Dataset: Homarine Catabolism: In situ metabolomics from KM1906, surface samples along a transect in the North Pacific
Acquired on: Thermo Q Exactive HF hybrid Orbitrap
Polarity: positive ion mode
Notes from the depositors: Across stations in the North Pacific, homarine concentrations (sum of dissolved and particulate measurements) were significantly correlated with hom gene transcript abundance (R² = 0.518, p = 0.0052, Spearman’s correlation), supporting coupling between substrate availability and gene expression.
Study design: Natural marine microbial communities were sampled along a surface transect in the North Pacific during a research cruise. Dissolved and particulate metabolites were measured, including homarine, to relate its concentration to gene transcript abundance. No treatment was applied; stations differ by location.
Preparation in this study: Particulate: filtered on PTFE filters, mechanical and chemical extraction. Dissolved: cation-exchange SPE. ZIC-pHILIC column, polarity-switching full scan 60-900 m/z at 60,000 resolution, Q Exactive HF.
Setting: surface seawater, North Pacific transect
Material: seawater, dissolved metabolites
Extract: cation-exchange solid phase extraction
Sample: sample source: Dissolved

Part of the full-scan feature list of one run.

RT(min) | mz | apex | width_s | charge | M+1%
7.09 | 186.953 | 3.7e4 | 43 | - | -
7.09 | 396.917 | 3.6e4 | 24 | - | -
7.09 | 226.053 | 3.3e4 | 12 | - | -
7.09 | 179.053 | 2.3e4 | 7 | - | -
7.10 | 204.066 | 8.7e4 | 29 | - | -
7.10 | 399.109 | 3.5e4 | 28 | - | -
7.10 | 191.164 | 2.8e4 | 12 | - | -
7.10 | 160.039 | 2.6e4 | 8 | - | -
7.10 | 136.994 | 2.4e4 | 4 | - | -
7.10 | 128.107 | 2.4e4 | 7 | - | -
7.10 | 161.012 | 2.2e4 | 16 | - | -
7.10 | 113.071 | 2.1e4 | 39 | - | -
7.10 | 99.038 | 2.1e4 | 18 | - | -
7.10 | 162.985 | 1.9e4 | 17 | - | -
7.10 | 126.075 | 1.8e4 | 7 | - | -
7.10 | 273.254 | 1.8e4 | 17 | - | -
7.12 | 140.144 | 3.4e4 | 10 | - | -
7.12 | 98.090 | 3.2e4 | 7 | - | -
7.12 | 248.164 | 2.8e4 | 17 | - | -
7.12 | 180.029 | 2.1e4 | 8 | - | -
7.12 | 132.121 | 1.8e4 | 9 | - | -
7.13 | 116.052 | 1.3e5 | 22 | - | -
7.13 | 125.108 | 5.6e4 | 63 | - | -
7.13 | 122.097 | 3.0e4 | 90 | - | -
7.13 | 478.866 | 2.9e4 | 19 | - | -
7.13 | 181.122 | 1.8e4 | 14 | - | -
7.16 | 367.094 | 6.5e4 | 34 | - | -
7.16 | 206.140 | 3.6e4 | 66 | - | -
7.16 | 163.001 | 3.1e4 | 7 | - | -
7.16 | 313.176 | 2.8e4 | 43 | - | -
7.16 | 256.059 | 2.6e4 | 12 | - | -
7.16 | 71.069 | 2.5e4 | 7 | - | -
7.16 | 219.040 | 2.5e4 | 14 | - | -
7.16 | 150.965 | 2.4e4 | 8 | - | -
7.16 | 110.060 | 2.3e4 | 69 | - | -
7.18 | 199.127 | 4.7e4 | 17 | - | -
7.18 | 182.081 | 3.8e4 | 16 | - | -
7.18 | 265.177 | 3.7e4 | 17 | - | -
7.18 | 212.033 | 2.9e4 | 17 | - | -
7.18 | 123.041 | 2.6e4 | 29 | - | -
7.18 | 234.918 | 2.6e4 | 9 | - | -
7.19 | 312.041 | 7.4e4 | 83 | - | -
7.19 | 261.121 | 7.0e4 | 124 | - | -
7.19 | 168.066 | 6.7e4 | 41 | - | -
7.19 | 256.264 | 5.1e4 | 29 | - | -
7.19 | 216.096 | 4.8e4 | 22 | - | -
7.19 | 159.031 | 3.5e4 | 11 | - | -
7.19 | 119.055 | 3.1e4 | 22 | - | -
7.21 | 223.097 | 4.1e4 | 33 | - | -
7.21 | 354.099 | 4.1e4 | 17 | - | -
7.21 | 101.108 | 3.6e4 | 53 | - | -
7.22 | 236.113 | 3.0e4 | 5 | - | -
7.22 | 219.048 | 3.0e4 | 17 | - | -
7.24 | 112.040 | 7.5e4 | 26 | - | -
7.24 | 227.281 | 6.0e4 | 7 | - | -
7.24 | 177.066 | 5.4e4 | 43 | - | -
7.24 | 329.280 | 4.5e4 | 15 | - | -
7.24 | 235.081 | 4.4e4 | 8 | - | -
7.24 | 258.040 | 3.7e4 | 19 | - | -
7.25 | 190.061 | 7.8e4 | 25 | - | -
7.27 | 278.903 | 7.4e4 | 21 | - | -
7.27 | 230.916 | 3.5e4 | 10 | - | -
7.28 | 193.061 | 5.4e4 | 10 | - | -
7.28 | 144.928 | 5.3e4 | 10 | - | -
7.28 | 60.058 | 5.0e4 | 10 | - | -
7.28 | 118.019 | 4.2e4 | 8 | - | -
7.31 | 100.937 | 1.1e5 | 12 | - | -
7.33 | 294.076 | 1.4e5 | 30 | - | -
7.33 | 294.952 | 9.8e4 | 132 | - | -
7.33 | 228.196 | 9.0e4 | 151 | - | -
7.33 | 163.001 | 5.6e4 | 6 | - | -
7.33 | 236.073 | 5.3e4 | 14 | - | -
7.33 | 298.090 | 5.0e4 | 4 | - | -
7.34 | 106.087 | 1.3e5 | 56 | - | -
7.34 | 336.326 | 8.5e4 | 16 | - | -
7.34 | 226.180 | 7.0e4 | 117 | - | -
7.34 | 136.051 | 5.9e4 | 17 | - | -
7.34 | 175.071 | 4.4e4 | 8 | - | -
7.36 | 165.988 | 7.3e4 | 18 | - | -
7.37 | 146.980 | 1.2e5 | 121 | - | -
7.37 | 127.051 | 8.9e4 | 7 | - | -
7.37 | 118.019 | 6.8e4 | 11 | - | -
7.40 | 227.280 | 1.1e5 | 17 | - | -
7.42 | 119.992 | 1.3e5 | 26 | - | -
7.42 | 91.030 | 6.8e4 | 6 | - | -
7.42 | 298.091 | 6.8e4 | 5 | - | -
7.42 | 93.022 | 5.9e4 | 13 | - | -
7.43 | 400.888 | 8.7e4 | 25 | - | -
7.45 | 136.022 | 8.6e4 | 8 | - | -
7.47 | 85.077 | 1.3e5 | 9 | - | -
7.47 | 118.181 | 9.6e4 | 19 | - | -
7.47 | 241.155 | 8.6e4 | 6 | - | -
7.47 | 118.122 | 6.1e4 | 17 | - | -
7.48 | 141.114 | 1.4e5 | 103 | - | -
7.49 | 151.050 | 1.2e5 | 27 | - | -
7.49 | 112.062 | 9.0e4 | 19 | - | -
7.49 | 242.045 | 6.9e4 | 15 | - | -
7.51 | 197.067 | 1.1e5 | 26 | - | -
7.53 | 91.055 | 7.7e4 | 29 | - | -
7.53 | 215.088 | 7.4e4 | 17 | - | -
